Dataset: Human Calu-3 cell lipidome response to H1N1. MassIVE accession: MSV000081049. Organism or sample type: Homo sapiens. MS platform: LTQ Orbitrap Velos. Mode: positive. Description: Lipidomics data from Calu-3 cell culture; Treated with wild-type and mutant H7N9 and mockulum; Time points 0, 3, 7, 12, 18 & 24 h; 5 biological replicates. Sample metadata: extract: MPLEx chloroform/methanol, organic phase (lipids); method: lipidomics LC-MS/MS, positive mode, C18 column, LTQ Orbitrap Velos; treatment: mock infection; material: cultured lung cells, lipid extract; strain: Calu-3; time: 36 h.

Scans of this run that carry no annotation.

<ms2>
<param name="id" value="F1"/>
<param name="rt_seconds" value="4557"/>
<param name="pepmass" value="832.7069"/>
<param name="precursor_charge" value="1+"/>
<Mz>183.9994 185.0564 186.1002 355.1429 775.1583 814.4250 815.8406</Mz>
<intensity>100.0 16.0 10.5 3.8 3.5 11.9 3.6</intensity>
</ms2>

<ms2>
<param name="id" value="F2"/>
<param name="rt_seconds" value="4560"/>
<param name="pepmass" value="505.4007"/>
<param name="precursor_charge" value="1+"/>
<Mz>239.2842 337.4195 347.2311 375.2937 403.2160 428.3399 429.4382 431.2996 445.2848 446.3064 447.2874 448.1830 459.3921 461.5108 463.3046 464.1604 469.5043 470.2445 473.3148 475.4123 487.3827 488.4083 489.2432 496.1767 497.0874</Mz>
<intensity>3.3 3.8 5.1 3.8 3.4 5.2 7.2 3.6 19.1 5.3 16.7 5.1 5.1 4.6 7.0 3.9 10.9 5.2 3.3 4.2 100.0 39.0 5.3 12.6 25.8</intensity>
</ms2>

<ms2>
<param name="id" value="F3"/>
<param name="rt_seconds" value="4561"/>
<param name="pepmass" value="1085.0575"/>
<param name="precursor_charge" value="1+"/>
<Mz>423.9664 497.4214 674.6404 745.5580 799.8383 808.8584 843.2561 871.6429 884.0299 888.9678 967.9744 974.1494 997.4595 999.1179 1024.6873 1038.2122 1039.0980 1042.0364 1043.4561 1046.3042 1047.9451 1049.1254 1050.3461 1051.0551 1057.2031 1066.6003 1067.4595 1080.5453</Mz>
<intensity>9.1 17.6 27.6 15.6 20.2 31.9 9.8 9.6 13.5 22.4 14.0 22.4 36.2 20.9 20.3 29.1 13.0 21.7 29.6 10.2 100.0 96.2 13.6 36.4 25.1 44.5 27.8 42.1</intensity>
</ms2>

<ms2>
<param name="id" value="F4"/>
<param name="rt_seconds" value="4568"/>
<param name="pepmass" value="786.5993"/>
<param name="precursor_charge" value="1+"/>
<Mz>183.9887 392.2312 417.3832 504.4231 522.5717 645.8550 675.0833 726.6914 768.6447 769.6292</Mz>
<intensity>100.0 4.0 3.2 3.9 3.1 3.3 3.9 3.5 28.2 7.3</intensity>
</ms2>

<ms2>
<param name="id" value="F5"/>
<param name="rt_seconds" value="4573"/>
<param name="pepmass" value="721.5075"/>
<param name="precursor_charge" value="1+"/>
<Mz>184.1375 185.0785 295.3531 325.2380 397.1389 482.4750 537.8174 595.5578 610.2745 635.3106 636.4333 647.4580 650.1813 659.1774 661.4597 665.5292 679.7384 693.5627 702.9496 703.7393 704.5887</Mz>
<intensity>100.0 9.6 5.0 5.0 3.3 3.1 4.6 16.0 3.5 4.3 3.2 3.7 5.1 3.3 12.9 4.7 4.1 3.5 11.2 16.2 7.9</intensity>
</ms2>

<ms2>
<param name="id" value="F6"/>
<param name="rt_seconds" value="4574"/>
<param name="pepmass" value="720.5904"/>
<Mz>183.9857 475.5281 579.5503 580.3832 593.5714 594.4366 660.4651 702.5103 703.4808</Mz>
<intensity>100.0 3.4 5.4 3.7 4.6 4.6 3.7 17.5 7.7</intensity>
</ms2>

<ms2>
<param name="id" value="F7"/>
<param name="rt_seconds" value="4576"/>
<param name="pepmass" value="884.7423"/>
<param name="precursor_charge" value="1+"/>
<Mz>183.9767 185.0226 393.4033 573.7783 600.4679 618.6768 628.6790 701.8424 772.8082 822.2245 824.7727 849.6548 852.3638 854.3109 855.3401 866.3199 867.1367 867.8745</Mz>
<intensity>100.0 11.8 3.6 3.5 7.4 6.1 3.4 4.8 7.0 4.1 10.4 4.7 3.1 3.5 3.9 21.0 17.7 19.2</intensity>
</ms2>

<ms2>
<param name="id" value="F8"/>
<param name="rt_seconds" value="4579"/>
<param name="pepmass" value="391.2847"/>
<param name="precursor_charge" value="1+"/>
<Mz>71.0710 113.0670 148.9488 166.9703 261.1019 279.0922 373.2496</Mz>
<intensity>7.4 28.5 83.8 15.4 21.9 100.0 4.7</intensity>
</ms2>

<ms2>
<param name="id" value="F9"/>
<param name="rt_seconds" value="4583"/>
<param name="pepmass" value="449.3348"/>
<Mz>141.1333 142.1273 281.1376 289.0896 290.1844 291.1538 305.1715 308.2475 309.3455 324.9015 335.3040 347.1334 387.3677 388.4519 389.1715 390.0733 391.2225 392.3879 393.2604 403.1471 405.7211 407.2360 408.1931 431.3309 432.2838 433.4097 439.8591 441.0317</Mz>
<intensity>16.0 22.4 6.0 7.1 22.0 13.4 6.2 5.2 8.3 9.2 5.0 5.0 8.8 6.3 35.7 5.4 14.6 11.4 10.9 7.7 8.3 4.8 7.2 100.0 31.9 8.9 4.6 16.4</intensity>
</ms2>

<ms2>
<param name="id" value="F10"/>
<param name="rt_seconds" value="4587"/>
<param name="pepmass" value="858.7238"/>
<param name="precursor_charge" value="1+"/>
<Mz>183.9729 185.0622 186.0305 840.1569 841.3099</Mz>
<intensity>100.0 20.1 5.0 3.4 17.1</intensity>
</ms2>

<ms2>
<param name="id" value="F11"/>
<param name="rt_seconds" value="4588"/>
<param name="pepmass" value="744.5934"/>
<Mz>183.9947 216.0785 478.5220 504.4800 603.5756 659.7933 684.3599 685.2760 686.9833 700.6544 702.9406 709.5571 711.4598 714.1324 725.7914 726.6521 727.6422 736.0415</Mz>
<intensity>100.0 3.3 3.3 6.0 41.6 3.1 9.4 6.2 4.7 7.4 3.3 3.6 3.1 3.1 5.5 30.0 11.3 3.2</intensity>
</ms2>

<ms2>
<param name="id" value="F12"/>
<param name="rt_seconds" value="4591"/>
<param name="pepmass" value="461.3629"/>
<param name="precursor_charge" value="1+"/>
<Mz>85.1184 141.1484 155.0956 263.1107 289.2005 292.3144 303.1538 307.2421 311.2589 321.1703 326.8195 350.2852 373.2837 384.2740 387.2364 390.3604 401.2070 402.4326 403.2393 415.6600 418.3126 419.2390 433.4147 443.2438 444.2489 445.2109 452.3635 458.2656</Mz>
<intensity>10.6 15.1 39.4 7.8 43.3 8.2 35.1 23.1 4.8 16.8 4.6 6.4 5.7 11.0 8.2 6.9 30.3 6.7 15.5 15.1 11.7 6.7 4.9 100.0 57.3 12.5 6.8 6.8</intensity>
</ms2>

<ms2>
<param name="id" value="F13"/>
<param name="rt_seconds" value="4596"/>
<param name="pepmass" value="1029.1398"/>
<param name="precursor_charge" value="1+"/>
<Mz>379.0956 390.1455 393.0421 453.0568 574.5446 579.5168 621.6194 677.7977 748.9766 845.6357 850.1991 898.1044 918.0913 921.8339 943.8605 967.3191 969.3208 969.9796 971.5189 979.0406 985.9896 992.3674 993.8992 996.1157 999.9404 1001.6304 1010.7827 1012.1273</Mz>
<intensity>5.0 11.4 6.5 5.6 8.2 7.7 5.6 6.0 7.6 5.1 10.0 6.4 5.2 5.4 8.2 5.6 16.8 14.3 6.3 5.2 9.9 12.3 11.2 5.9 8.2 5.2 68.3 100.0</intensity>
</ms2>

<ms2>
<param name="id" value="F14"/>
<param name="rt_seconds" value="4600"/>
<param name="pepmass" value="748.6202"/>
<Mz>183.9760 184.9220 364.2714 558.3121 565.5554 607.5142 690.2046 694.3203 729.7898 730.6406 731.5844</Mz>
<intensity>100.0 14.0 6.1 3.4 3.1 3.1 3.4 3.1 7.5 10.7 4.9</intensity>
</ms2>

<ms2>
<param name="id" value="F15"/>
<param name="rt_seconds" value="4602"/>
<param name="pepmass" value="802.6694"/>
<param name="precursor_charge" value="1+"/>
<Mz>184.0221 784.7894</Mz>
<intensity>100.0 4.7</intensity>
</ms2>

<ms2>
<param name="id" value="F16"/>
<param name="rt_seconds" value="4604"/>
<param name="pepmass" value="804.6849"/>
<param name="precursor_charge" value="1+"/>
<Mz>184.0018 591.3810 786.5898</Mz>
<intensity>100.0 4.4 7.3</intensity>
</ms2>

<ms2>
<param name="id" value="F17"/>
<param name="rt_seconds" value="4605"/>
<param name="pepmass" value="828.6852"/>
<Mz>184.0125 588.5289 687.8942 769.7451 810.7267 811.5978</Mz>
<intensity>100.0 3.7 3.5 4.3 5.9 7.7</intensity>
</ms2>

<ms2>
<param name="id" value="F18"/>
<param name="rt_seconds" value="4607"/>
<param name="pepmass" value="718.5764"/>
<Mz>183.9508 232.9888 323.2509 324.1735 459.4074 478.1605 493.8138 505.4428 575.7770 577.7114 579.4935 593.5532 594.8450 603.6575 604.7217 624.2223 628.7148 658.6022 672.9229 675.2712 681.7019 686.4473 688.7251 700.0627 700.8416 701.5272 705.9696 708.9708</Mz>
<intensity>100.0 3.8 3.9 4.4 5.4 4.1 4.8 3.8 3.9 5.2 11.5 4.4 4.5 5.0 4.5 7.1 5.0 6.4 5.4 3.6 5.6 6.9 4.6 45.9 23.0 19.9 4.1 7.9</intensity>
</ms2>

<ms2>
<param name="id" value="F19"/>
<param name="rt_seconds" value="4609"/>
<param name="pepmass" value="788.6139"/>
<Mz>184.0009 185.0557 392.3553 513.4722 744.2053 752.0458 767.2083 770.7354 771.6736</Mz>
<intensity>100.0 5.6 3.0 4.1 3.5 3.9 3.0 9.0 8.2</intensity>
</ms2>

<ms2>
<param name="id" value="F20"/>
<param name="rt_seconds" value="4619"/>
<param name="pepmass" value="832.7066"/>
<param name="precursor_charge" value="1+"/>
<Mz>184.0047 184.9772 186.0426 355.0989 691.8259 772.9020 814.8015 815.6696</Mz>
<intensity>100.0 13.4 7.4 11.8 3.4 4.5 12.5 3.8</intensity>
</ms2>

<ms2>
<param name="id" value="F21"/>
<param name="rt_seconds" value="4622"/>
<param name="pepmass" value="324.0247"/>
<Mz>225.2184 260.3012 263.9775 265.0149 268.1965 282.1196 287.2762 305.3122 306.2888 307.2313</Mz>
<intensity>3.4 3.7 100.0 54.8 4.6 5.2 3.1 17.2 32.2 8.8</intensity>
</ms2>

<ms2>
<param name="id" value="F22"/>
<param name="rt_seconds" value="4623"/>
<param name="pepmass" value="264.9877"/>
<Mz>221.9924 222.9763 223.9779 224.9786 247.9718 264.9867</Mz>
<intensity>8.9 100.0 54.2 24.1 4.7 75.4</intensity>
</ms2>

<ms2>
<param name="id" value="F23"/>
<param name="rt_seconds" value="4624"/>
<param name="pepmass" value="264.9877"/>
<Mz>121.1315 137.1029 149.0650 163.1429 168.0927 175.1047 181.1733 191.1904 205.1567 206.1029 207.1376 208.0533 209.1651 218.1763 219.1629 221.1169 222.1638 223.2118 229.1926 236.1908 237.1379 246.2115 247.1414</Mz>
<intensity>3.5 3.3 6.2 13.8 4.0 3.8 5.7 4.2 18.5 3.9 14.0 4.5 5.3 8.6 7.3 5.6 10.5 4.9 5.6 6.1 6.3 8.6 100.0</intensity>
</ms2>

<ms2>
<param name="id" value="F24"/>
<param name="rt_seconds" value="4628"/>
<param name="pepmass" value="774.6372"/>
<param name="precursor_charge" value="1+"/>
<Mz>183.9786 510.4482 633.6052 731.5724 756.4867 757.5476</Mz>
<intensity>100.0 3.0 3.2 12.4 3.9 3.1</intensity>
</ms2>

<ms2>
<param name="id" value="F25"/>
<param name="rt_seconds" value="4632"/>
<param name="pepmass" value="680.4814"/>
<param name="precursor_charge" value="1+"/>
<Mz>270.3100 352.4190 365.0764 403.1578 411.2140 467.4569 469.1205 483.4477 484.4564 500.4890 509.3736 530.2877 550.6084 555.4490 577.5398 608.1972 620.4233 624.5114 631.2657 635.4616 636.4954 644.2914 648.3574 653.4041 654.3605 656.3708 662.4738 663.3275</Mz>
<intensity>12.0 7.7 8.9 9.7 8.4 9.1 9.8 8.7 11.4 19.0 7.1 13.7 7.0 8.2 7.5 9.5 15.4 56.5 7.7 8.5 48.6 13.1 11.3 8.7 8.3 19.8 100.0 31.2</intensity>
</ms2>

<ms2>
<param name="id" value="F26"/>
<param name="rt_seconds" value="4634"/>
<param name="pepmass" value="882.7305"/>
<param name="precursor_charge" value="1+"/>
<Mz>183.9987 506.4802 599.5596 600.5936 614.4078 616.5654 625.6450 823.7070 864.9249</Mz>
<intensity>100.0 3.7 6.1 4.4 3.5 6.9 6.1 6.9 5.5</intensity>
</ms2>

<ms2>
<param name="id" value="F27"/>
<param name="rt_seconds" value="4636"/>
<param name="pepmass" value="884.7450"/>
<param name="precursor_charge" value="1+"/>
<Mz>183.9350 185.1383 186.0124 628.5864 824.5627 826.8241 842.6816 849.2955 852.7670 866.2765 867.0499 867.7367</Mz>
<intensity>100.0 5.1 3.4 3.5 8.3 7.5 5.0 4.9 3.3 14.2 4.4 6.3</intensity>
</ms2>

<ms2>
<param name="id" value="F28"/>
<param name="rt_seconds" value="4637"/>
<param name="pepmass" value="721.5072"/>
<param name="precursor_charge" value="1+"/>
<Mz>183.9450 184.9634 379.7674 411.3390 437.3839 465.3421 482.3165 489.4172 493.5320 547.4700 551.5529 580.6694 594.4453 595.3866 632.5179 633.4910 647.4177 649.2450 661.3684 678.0568 691.7355 702.8248 703.4938 712.1067</Mz>
<intensity>100.0 12.0 3.1 3.6 4.2 7.4 3.3 3.5 3.3 6.3 3.3 3.7 4.6 7.5 3.3 6.7 6.3 3.0 23.1 7.5 7.7 12.7 19.7 9.4</intensity>
</ms2>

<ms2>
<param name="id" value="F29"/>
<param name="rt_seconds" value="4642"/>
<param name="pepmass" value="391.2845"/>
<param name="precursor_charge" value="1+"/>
<Mz>113.0651 148.9534 166.9461 261.0294 279.0873 373.2485</Mz>
<intensity>28.9 83.4 17.0 24.2 100.0 3.6</intensity>
</ms2>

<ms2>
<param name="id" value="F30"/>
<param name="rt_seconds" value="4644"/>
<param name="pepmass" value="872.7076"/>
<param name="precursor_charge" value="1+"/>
<Mz>184.0126 492.5871 575.7491 599.5186 601.6084 608.5633 687.7444 812.6997 813.6715 837.8799 849.0496 854.7742 855.6998</Mz>
<intensity>100.0 6.7 6.2 6.2 5.0 5.1 7.6 5.3 4.5 6.0 3.6 21.6 22.1</intensity>
</ms2>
